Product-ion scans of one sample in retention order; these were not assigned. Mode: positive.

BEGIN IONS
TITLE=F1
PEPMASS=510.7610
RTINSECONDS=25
114.8921 88
122.9261 501
139.9151 999
141.9170 51
190.9061 50
190.9161 99
206.8864 243
206.8959 89
223.8768 238
223.8908 70
END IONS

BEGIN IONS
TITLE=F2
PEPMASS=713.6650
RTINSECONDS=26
139.9139 404
224.8895 54
240.8655 999
240.8764 236
242.8661 69
325.8452 479
341.8184 406
426.7951 242
426.8111 54
511.7794 43
END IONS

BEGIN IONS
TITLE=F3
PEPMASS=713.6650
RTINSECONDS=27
139.9164 594
224.9004 101
240.8665 999
325.8447 719
327.8504 71
341.8250 492
343.8146 50
410.8341 67
426.7863 102
426.8017 247
END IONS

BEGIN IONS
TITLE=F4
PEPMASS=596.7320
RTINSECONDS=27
139.9146 999
224.8901 116
240.8515 36
240.8661 193
242.8669 38
253.0073 31
258.9611 23
314.8142 35
448.9010 26
494.9008 24
END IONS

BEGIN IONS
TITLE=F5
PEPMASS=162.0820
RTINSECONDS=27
57.0281 45
60.0815 151
70.0674 75
85.0277 286
85.0327 402
102.0913 999
102.1007 423
103.0397 597
103.1006 71
144.1020 52
END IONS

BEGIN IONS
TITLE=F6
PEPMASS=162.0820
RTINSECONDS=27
57.0339 36
57.0397 97
58.0652 107
60.0816 136
85.0289 648
102.0930 999
103.0378 366
103.0449 94
103.1009 64
131.0774 93
END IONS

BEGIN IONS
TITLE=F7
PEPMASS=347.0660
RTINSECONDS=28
136.0603 481
136.0713 86
140.0500 56
185.0420 999
185.1310 58
186.0461 90
203.0521 236
242.1005 48
271.1032 47
304.2170 57
END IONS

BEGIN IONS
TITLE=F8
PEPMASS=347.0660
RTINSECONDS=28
136.0610 468
136.0751 73
137.0020 38
137.0287 40
173.0958 58
185.0430 999
185.1308 38
203.0577 272
257.0991 37
329.0866 129
END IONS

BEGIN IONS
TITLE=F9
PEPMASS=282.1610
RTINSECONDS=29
70.0645 486
88.0761 999
114.0876 172
114.0954 315
123.0871 104
132.1013 946
132.1085 347
176.1289 412
177.1310 131
220.1554 131
END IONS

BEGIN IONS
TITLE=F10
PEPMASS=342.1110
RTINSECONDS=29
69.0341 91
85.0291 161
97.0257 17
97.0328 34
109.0260 14
115.0392 999
116.0420 31
127.0397 42
145.0493 194
163.0610 13
END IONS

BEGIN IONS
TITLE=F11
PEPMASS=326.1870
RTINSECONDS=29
70.0654 128
85.0289 370
88.0756 182
97.0287 207
114.0908 373
118.0888 195
119.0703 136
132.1034 999
176.1292 695
220.1505 220
END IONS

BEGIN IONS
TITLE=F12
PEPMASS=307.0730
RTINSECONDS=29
85.0272 106
98.1036 174
101.0243 999
118.0903 144
127.0429 91
141.0542 103
143.0849 102
146.0811 449
159.0669 213
262.1481 96
END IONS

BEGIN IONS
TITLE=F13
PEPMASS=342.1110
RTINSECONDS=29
69.0348 74
85.0247 48
85.0291 114
85.0351 34
97.0301 110
115.0396 999
116.0459 44
127.0400 157
145.0506 322
163.0667 35
END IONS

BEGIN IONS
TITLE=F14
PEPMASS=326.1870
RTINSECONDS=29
85.0288 499
88.0753 434
114.0931 278
117.0552 311
118.0868 228
127.0396 368
132.1032 999
147.0647 169
176.1293 573
220.1528 225
END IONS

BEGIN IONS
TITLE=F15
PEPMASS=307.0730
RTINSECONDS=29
73.0332 100
101.0227 999
101.0312 148
129.0416 103
141.0571 94
143.0809 85
145.1455 74
146.0827 125
159.0652 452
246.1467 94
END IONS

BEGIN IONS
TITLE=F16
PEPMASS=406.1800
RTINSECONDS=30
112.1178 33
144.0655 55
178.1228 58
226.1436 186
244.1556 999
245.1507 28
245.1640 52
262.1620 63
388.1941 169
389.1977 35
END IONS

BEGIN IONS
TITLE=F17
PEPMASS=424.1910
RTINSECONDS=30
112.1121 19
144.0664 39
226.1391 29
226.1472 54
227.1504 12
244.1549 999
245.1593 102
262.1653 47
406.2080 428
407.2130 83
END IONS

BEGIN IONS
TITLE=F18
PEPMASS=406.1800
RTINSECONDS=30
178.1231 120
208.1352 28
226.1443 210
227.1463 44
228.1611 28
244.1554 999
245.1548 91
362.1177 31
388.1969 237
389.2032 72
END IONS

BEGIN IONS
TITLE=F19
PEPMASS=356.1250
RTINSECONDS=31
85.0263 69
85.0315 75
97.0294 45
113.0643 45
115.0393 116
127.0396 84
129.0549 999
145.0509 208
165.0247 58
241.2054 49
END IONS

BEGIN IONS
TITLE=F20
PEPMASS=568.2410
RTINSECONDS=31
138.0606 130
178.1236 588
226.1384 117
226.1492 155
244.1530 999
244.1660 230
262.1667 190
388.1831 117
550.2595 847
551.2654 253
END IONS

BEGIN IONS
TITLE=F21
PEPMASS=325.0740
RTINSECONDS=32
74.0611 128
102.0547 208
117.0577 106
119.0737 147
149.0208 371
160.0470 246
174.0561 600
250.0719 999
250.0823 271
251.0741 135
END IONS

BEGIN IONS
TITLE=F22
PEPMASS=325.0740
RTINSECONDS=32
74.0621 100
102.0530 191
102.0617 252
147.0498 157
149.0223 307
174.0513 212
174.0584 242
221.0594 95
250.0713 999
251.0768 246
END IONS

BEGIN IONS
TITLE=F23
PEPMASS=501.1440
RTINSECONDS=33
215.0485 239
244.0696 265
260.7256 308
298.0774 202
298.0947 234
308.9402 249
429.1380 291
429.1547 999
430.1473 388
484.1440 239
END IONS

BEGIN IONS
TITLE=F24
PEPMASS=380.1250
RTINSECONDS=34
98.9729 49
102.0646 104
102.0734 257
206.0947 52
215.0735 67
225.9669 52
228.0719 49
234.1174 54
279.0939 999
280.1097 226
END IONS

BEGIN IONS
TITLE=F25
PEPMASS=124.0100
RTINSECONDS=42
78.0340 999
79.0365 33
79.0434 27
80.0499 898
81.0528 24
106.0287 49
122.0231 19
END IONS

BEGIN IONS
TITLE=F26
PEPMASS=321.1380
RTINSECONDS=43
122.0616 188
136.0822 126
158.0704 111
158.0847 799
159.0051 223
166.0638 119
176.0939 999
199.9547 138
210.0721 111
260.1550 133
END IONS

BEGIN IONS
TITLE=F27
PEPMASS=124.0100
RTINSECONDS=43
53.0415 14
78.0342 999
79.0404 81
80.0496 836
81.0544 27
106.0283 33
122.0255 12
END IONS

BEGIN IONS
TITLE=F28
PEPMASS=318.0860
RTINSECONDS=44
85.0254 78
85.0346 85
139.0497 999
157.0603 98
185.0460 100
191.0838 80
234.1213 293
260.0890 95
260.1054 501
284.1102 198
END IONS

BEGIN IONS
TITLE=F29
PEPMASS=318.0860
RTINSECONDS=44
120.0411 151
139.0478 999
139.0570 461
203.0538 249
210.0268 136
259.1144 136
260.0952 326
260.1074 940
284.1241 139
302.1295 139
END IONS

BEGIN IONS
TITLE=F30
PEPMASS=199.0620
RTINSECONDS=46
85.0533 91
97.0529 173
127.0689 87
127.0855 78
136.0777 107
139.0738 999
140.0621 81
140.0785 91
152.0786 100
153.0784 78
END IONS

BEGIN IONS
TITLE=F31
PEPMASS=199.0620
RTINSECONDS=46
72.9416 62
85.0551 97
98.0606 84
112.0277 90
116.9773 86
127.0725 80
136.0649 66
139.0708 999
139.0782 867
141.1064 103
END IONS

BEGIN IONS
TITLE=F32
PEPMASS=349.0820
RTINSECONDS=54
82.0659 48
87.9614 37
185.0427 42
185.0536 47
187.0597 999
216.0415 49
287.1217 54
303.1085 314
304.1129 68
331.0972 58
END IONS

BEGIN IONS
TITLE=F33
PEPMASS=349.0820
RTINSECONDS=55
185.0411 38
187.0596 999
188.0710 38
204.9847 38
217.0679 37
259.1167 45
282.0192 33
303.1067 455
304.1142 96
314.9692 34
END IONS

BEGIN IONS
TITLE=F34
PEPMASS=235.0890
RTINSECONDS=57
81.0465 93
110.0714 999
115.0057 182
120.0469 76
127.0251 104
146.0955 76
150.9637 114
161.0810 91
162.1036 500
219.0747 78
END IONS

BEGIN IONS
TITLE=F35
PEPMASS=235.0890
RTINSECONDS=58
93.0405 102
110.0725 999
115.0319 97
133.0694 105
141.0236 152
150.0631 122
153.0627 160
159.0248 182
163.0791 100
175.0930 95
END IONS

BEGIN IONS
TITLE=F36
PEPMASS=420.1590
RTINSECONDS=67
79.0601 58
107.0501 999
108.0510 97
124.0717 142
124.0823 130
140.1054 71
164.9966 53
175.1227 64
180.0631 84
258.0300 130
END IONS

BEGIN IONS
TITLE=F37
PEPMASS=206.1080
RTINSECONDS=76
87.0795 89
96.0783 78
98.1024 145
114.0910 266
120.9768 101
121.0255 93
126.0895 895
144.1020 999
144.1130 240
145.0987 78
END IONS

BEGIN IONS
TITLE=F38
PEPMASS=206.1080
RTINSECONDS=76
77.0409 144
82.0598 118
120.0854 136
126.0931 999
127.0914 183
144.0962 227
144.1065 726
144.1131 156
145.1073 259
146.0940 133
END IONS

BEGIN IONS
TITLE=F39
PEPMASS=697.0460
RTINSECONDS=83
217.1563 64
311.0283 108
336.9808 54
391.0620 61
441.0857 86
483.0147 314
502.1150 81
505.0044 999
510.8986 142
697.0531 101
END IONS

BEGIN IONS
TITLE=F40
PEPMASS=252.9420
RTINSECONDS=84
84.0459 185
95.0883 150
107.0498 999
108.0552 316
125.0680 118
130.0538 200
167.1170 294
167.1249 153
194.1295 108
195.1238 103
END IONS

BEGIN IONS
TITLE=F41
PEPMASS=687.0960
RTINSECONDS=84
138.0623 63
237.0243 63
338.9336 65
382.0067 63
433.9445 65
490.0443 91
495.0490 999
496.0298 134
497.0449 108
498.9753 94
END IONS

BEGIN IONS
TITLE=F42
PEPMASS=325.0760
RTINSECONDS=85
100.1083 115
100.1140 95
147.0445 175
147.0533 222
147.0690 114
174.0574 999
192.0608 143
226.0237 99
250.0671 117
256.2079 213
END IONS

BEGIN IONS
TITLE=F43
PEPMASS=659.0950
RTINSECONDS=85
216.8899 46
292.9735 38
401.4770 46
447.0430 48
449.0323 136
449.0518 43
467.0445 999
468.0431 141
468.0630 64
614.0163 103
END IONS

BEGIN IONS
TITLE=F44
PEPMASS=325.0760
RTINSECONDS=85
118.0920 105
129.0399 85
130.0349 334
147.0458 221
147.0676 111
149.0246 108
174.0554 999
183.1297 167
192.0653 157
250.0770 130
END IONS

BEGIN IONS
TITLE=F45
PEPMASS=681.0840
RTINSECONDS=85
320.0862 53
420.9975 62
489.0302 999
489.0627 263
490.0277 159
490.0421 100
508.5554 55
546.1183 135
635.0268 59
681.0807 91
END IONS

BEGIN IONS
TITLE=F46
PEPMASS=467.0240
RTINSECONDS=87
203.0976 85
237.0350 305
253.0056 199
259.0139 79
274.9798 999
274.9919 904
292.9935 125
449.0306 430
450.0417 144
467.0181 154
END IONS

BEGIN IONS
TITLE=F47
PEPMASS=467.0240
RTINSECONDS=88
198.9549 122
216.0330 113
217.0633 86
274.9787 999
274.9933 679
293.0033 110
347.0088 259
353.0831 89
449.0240 286
449.0408 362
END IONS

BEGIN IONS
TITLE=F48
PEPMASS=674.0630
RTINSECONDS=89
290.9550 107
290.9651 107
405.0650 124
464.0309 107
465.0051 109
476.0372 95
481.9983 213
482.0250 158
482.9989 272
483.0200 999
END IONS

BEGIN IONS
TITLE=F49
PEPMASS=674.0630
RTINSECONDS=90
291.0771 112
405.9750 54
406.9644 70
465.0006 187
481.9987 226
482.0232 375
483.0131 999
483.0430 173
486.5604 56
628.9154 63
END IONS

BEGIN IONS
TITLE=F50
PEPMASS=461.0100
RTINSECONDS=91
168.9323 82
174.1085 76
180.9908 64
215.0532 463
215.0691 93
216.0582 127
268.9729 999
269.9813 111
425.0161 120
443.0285 101
END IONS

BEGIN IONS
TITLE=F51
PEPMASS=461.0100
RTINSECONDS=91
215.0519 126
215.0607 171
216.0594 178
224.9832 189
268.9734 999
268.9858 222
269.9714 211
269.9790 92
366.9739 88
443.0349 129
END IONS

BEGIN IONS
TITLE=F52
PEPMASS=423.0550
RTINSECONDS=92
83.0881 64
100.1116 547
100.1191 159
154.9657 274
187.0231 58
187.0315 214
213.0099 403
231.0178 999
232.0266 86
347.0375 51
END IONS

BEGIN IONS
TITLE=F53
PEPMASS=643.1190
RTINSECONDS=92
145.0520 58
259.0177 568
327.9604 61
434.0496 105
451.0722 999
451.0835 336
452.0900 196
497.9809 102
498.9923 132
574.9238 61
END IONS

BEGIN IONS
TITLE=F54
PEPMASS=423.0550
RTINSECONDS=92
100.1124 327
100.1196 66
110.9775 94
154.9648 102
154.9746 39
187.0310 108
213.0068 272
231.0184 999
244.1509 50
347.0290 37
END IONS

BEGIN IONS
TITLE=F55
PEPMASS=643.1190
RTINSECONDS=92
185.0929 87
215.0479 87
215.0610 92
259.0142 532
277.0327 133
433.0847 73
451.0642 272
451.0822 999
452.0737 66
538.7054 152
END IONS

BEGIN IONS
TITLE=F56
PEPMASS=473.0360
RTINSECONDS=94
219.0230 114
237.0359 999
259.0183 719
281.0016 160
299.0138 103
353.0179 87
397.0082 131
455.0456 573
456.0431 83
456.0671 124
END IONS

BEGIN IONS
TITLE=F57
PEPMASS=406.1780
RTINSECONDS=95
100.1137 999
101.1175 41
154.9648 36
169.0368 75
215.0429 161
225.0006 52
244.1634 142
253.0051 75
255.0577 90
285.0691 54
END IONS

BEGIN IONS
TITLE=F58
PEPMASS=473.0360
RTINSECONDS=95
100.1140 78
219.0259 117
237.0378 897
238.0442 113
259.0169 999
280.9956 224
368.9045 80
397.0108 146
455.0409 205
455.0520 399
END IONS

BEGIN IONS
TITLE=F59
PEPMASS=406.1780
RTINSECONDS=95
83.0875 62
100.1125 999
101.1158 54
177.0204 51
226.1386 61
244.1518 129
312.9305 74
371.0896 54
388.1840 54
388.2085 60
END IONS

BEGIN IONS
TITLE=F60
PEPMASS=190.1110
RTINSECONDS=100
71.0776 80
110.0947 78
110.1024 98
117.0564 79
118.0615 77
128.1028 405
128.1081 999
132.0786 78
145.0745 696
145.0845 91
END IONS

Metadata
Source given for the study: cover crops
Preparation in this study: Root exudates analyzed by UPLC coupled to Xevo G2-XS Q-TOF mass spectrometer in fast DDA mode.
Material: root exudate
Dataset: CoverCrop RootExudates LCMS/MS DDA
Tags: cover crops
